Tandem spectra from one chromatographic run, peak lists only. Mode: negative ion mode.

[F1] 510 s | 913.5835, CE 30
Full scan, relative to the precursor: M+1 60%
strong (>30%): 913.5834
medium (5-30%): 257.1546 605.3843
weak (<5%): 78.8938 277.1812 340.8774 363.7979 635.3969 695.4142 784.4338

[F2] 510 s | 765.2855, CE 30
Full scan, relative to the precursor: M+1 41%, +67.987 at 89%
strong (>30%): 493.3358
medium (5-30%): 148.8155 148.8233 148.8317 148.8401 148.8482 148.8568 561.3209
weak (<5%): 81.8886 142.9575 148.8077 149.1039 185.2315 249.0542 286.1542 356.2053

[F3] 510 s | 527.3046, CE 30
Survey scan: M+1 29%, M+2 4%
strong (>30%): 311.2956 527.3047
weak (<5%): 79.9571 102.9566 254.9169 344.8961 447.3478

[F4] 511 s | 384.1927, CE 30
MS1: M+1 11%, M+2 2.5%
strong (>30%): 116.9284 117.9284 384.1915
medium (5-30%): 84.9383 85.9384 99.9255 100.9334 101.9334 117.8510 322.1916 340.2021
weak (<5%): 100.9258 121.0751

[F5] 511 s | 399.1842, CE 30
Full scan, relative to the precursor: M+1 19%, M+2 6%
strong (>30%): 367.1944
medium (5-30%): 100.9332
weak (<5%): 148.9184 149.0931 172.1198 349.1844 385.2047

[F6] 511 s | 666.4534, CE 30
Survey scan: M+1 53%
strong (>30%): 383.1893
medium (5-30%): 116.9282 339.1995 409.9175
weak (<5%): 85.0564 132.0836 160.0809 164.1574 292.0579 321.1888 369.1690

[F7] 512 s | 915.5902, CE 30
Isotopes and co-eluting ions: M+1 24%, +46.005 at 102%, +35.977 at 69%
strong (>30%): 277.1806 915.5903
medium (5-30%): 117.8550 277.2802 389.2342 479.2645 562.6876 607.3998 630.4851 642.1223 697.4335 744.2731 899.1199 912.4706
weak (<5%): 119.1593 544.0991

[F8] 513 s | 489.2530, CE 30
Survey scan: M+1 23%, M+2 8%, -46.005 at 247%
strong (>30%): 359.1535 427.2159
medium (5-30%): 443.2472

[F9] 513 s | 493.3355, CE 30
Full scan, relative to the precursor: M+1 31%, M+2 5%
strong (>30%): 493.3356
medium (5-30%): 96.9599

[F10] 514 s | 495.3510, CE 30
strong (>30%): 495.3472
medium (5-30%): 96.9600 98.9557
weak (<5%): 80.9450 164.9275 235.1850 420.4311

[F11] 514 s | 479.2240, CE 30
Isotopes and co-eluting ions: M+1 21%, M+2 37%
strong (>30%): 96.9597 138.8534 181.2034 294.8960 359.1532 427.2169

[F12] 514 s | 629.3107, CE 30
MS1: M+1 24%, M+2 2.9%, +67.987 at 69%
strong (>30%): 493.3356
weak (<5%): 311.2214 561.3212

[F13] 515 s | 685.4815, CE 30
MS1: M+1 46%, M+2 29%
strong (>30%): 99.1084 136.8462 147.0441 248.7847 267.7646

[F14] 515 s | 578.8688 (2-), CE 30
strong (>30%): 102.9566 238.9316
medium (5-30%): 112.9852 131.6621 134.3300 154.0292 170.9438 173.4857 180.9726 195.1534 205.6710 219.1339 225.8494 248.9606 257.2720 281.0333 306.9200 489.2828 544.1199 724.4937

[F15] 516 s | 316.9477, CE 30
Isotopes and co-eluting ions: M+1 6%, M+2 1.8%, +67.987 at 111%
strong (>30%): 112.9854

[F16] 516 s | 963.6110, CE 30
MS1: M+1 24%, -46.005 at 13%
strong (>30%): 277.1809 278.1844 390.2362 608.4042 609.4073 698.4366 699.4385 917.6060
medium (5-30%): 205.1597 206.1630 279.1868 389.2332 391.2388 438.2591 479.2625 480.2688 481.2714 607.4007 656.4249 657.4269 697.4303 711.4442
weak (<5%): 259.1703 313.3069 347.2219 347.7172 351.2538 477.0833 807.2672

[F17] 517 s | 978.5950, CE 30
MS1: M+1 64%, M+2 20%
strong (>30%): 93.8778 111.8622 112.9853 205.9872 220.0828 399.0130 450.4563 464.1712

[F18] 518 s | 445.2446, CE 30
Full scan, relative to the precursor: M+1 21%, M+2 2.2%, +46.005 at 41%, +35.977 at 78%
strong (>30%): 361.1514 429.2148
medium (5-30%): 104.9537 360.1552

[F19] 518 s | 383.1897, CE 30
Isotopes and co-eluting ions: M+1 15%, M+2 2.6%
strong (>30%): 116.9284 383.1894
medium (5-30%): 84.9385 99.9254 100.9335 321.1884 339.1993 365.1788
weak (<5%): 311.2038

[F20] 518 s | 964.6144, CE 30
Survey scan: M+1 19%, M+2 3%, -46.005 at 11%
strong (>30%): 205.1595 277.1811 278.1843 390.2372 391.2400 608.4056 609.4071 610.4102 700.4413 918.6033
medium (5-30%): 114.0742 125.8963 279.1867 365.8475 407.6792 481.2698 658.4333 699.4368 701.8303

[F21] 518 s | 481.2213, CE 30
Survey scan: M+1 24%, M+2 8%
strong (>30%): 170.8341 195.7791 204.0452 234.7554 299.8851 339.1091 402.0370 409.3116 409.4286

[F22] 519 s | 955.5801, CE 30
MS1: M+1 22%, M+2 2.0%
strong (>30%): 148.8129 148.8188 148.8244 148.8302 148.8370 148.8426 148.8484 608.4023 609.4103 917.6085
medium (5-30%): 130.1367 155.8703 196.2103 214.9852 227.8974 314.2531 328.0567 342.1825 387.2523 414.7670 507.0832 520.7499

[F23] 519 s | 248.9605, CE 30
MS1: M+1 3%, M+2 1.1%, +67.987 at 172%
strong (>30%): 112.9854

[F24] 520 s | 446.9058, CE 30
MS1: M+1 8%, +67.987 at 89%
strong (>30%): 174.9559
medium (5-30%): 242.9436
weak (<5%): 146.9606

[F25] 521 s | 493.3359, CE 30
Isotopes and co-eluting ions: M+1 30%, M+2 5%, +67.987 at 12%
strong (>30%): 493.3357
medium (5-30%): 96.9599

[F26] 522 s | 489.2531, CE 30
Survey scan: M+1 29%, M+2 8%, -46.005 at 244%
strong (>30%): 359.1534 427.2159
medium (5-30%): 443.2474

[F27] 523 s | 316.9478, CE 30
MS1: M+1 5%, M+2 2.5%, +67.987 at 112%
strong (>30%): 112.9854

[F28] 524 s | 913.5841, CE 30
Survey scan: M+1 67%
strong (>30%): 913.5842
medium (5-30%): 83.0040 115.0427 117.9590 172.0685 242.0315 257.1550 336.2245 407.4987 427.0284

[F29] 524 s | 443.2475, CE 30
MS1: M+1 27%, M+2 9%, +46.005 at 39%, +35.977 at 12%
strong (>30%): 359.1535 427.2160
medium (5-30%): 102.9567

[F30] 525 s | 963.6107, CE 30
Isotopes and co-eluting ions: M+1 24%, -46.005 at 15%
strong (>30%): 277.1811 278.1843 608.4024 609.4058 699.4376 917.6075
medium (5-30%): 193.0582 205.1601 279.1862 389.2331 390.2372 391.2396 415.6727 479.2651 480.2698 481.2703 582.4919 599.2968 607.4019 673.3908 698.4362 823.6482

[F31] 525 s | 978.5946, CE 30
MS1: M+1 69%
strong (>30%): 83.0609 112.9854 119.8574 142.0026 164.1673 199.8091 231.9183 243.8719 408.3703 455.5332 570.8750

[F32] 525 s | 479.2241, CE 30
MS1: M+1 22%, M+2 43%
strong (>30%): 76.9660 217.7536 218.8384 359.1550 427.2181

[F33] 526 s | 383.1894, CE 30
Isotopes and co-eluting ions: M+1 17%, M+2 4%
strong (>30%): 116.9283 339.1993 383.1899
medium (5-30%): 84.8669 84.9384 97.9361 99.9254 100.9334 118.0855 280.2994 306.2308 318.3961 321.1895 365.1773

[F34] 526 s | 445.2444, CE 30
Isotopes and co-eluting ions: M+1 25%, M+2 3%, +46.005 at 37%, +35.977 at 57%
strong (>30%): 361.1511 429.2148
medium (5-30%): 104.9537 360.1550
weak (<5%): 112.9853

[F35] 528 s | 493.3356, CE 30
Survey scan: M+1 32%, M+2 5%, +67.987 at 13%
strong (>30%): 493.3357
medium (5-30%): 96.9599

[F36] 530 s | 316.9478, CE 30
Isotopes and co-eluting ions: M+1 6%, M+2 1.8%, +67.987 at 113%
strong (>30%): 112.9853

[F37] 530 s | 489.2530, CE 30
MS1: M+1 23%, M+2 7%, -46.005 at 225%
strong (>30%): 359.1534 427.2160
medium (5-30%): 443.2479

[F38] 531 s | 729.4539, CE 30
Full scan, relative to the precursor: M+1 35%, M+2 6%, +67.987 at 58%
strong (>30%): 112.9855 281.2478 311.2228
medium (5-30%): 105.0475 204.0138 233.1147 333.2046 351.2179 413.8336 593.4793 615.4621

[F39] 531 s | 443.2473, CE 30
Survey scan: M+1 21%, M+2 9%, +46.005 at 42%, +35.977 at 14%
strong (>30%): 359.1535 427.2159
medium (5-30%): 102.9567 112.9855

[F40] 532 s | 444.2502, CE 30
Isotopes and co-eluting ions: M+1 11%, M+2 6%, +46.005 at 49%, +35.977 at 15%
strong (>30%): 360.1552 428.2182
medium (5-30%): 359.1538
weak (<5%): 102.9564

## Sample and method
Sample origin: Helicoverpa armigera
Mass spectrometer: Thermo Fusion Tribrid Orbitrap
Sample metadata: medium: artificial diet; method: negative mode; time: late response (48 h); treatment: artificial diet (control); material: whole larvae; chromatography: Reversed phase; ACQUITY UPLC HSS T3 (100 x 2.1mm,1.8um)
Dataset: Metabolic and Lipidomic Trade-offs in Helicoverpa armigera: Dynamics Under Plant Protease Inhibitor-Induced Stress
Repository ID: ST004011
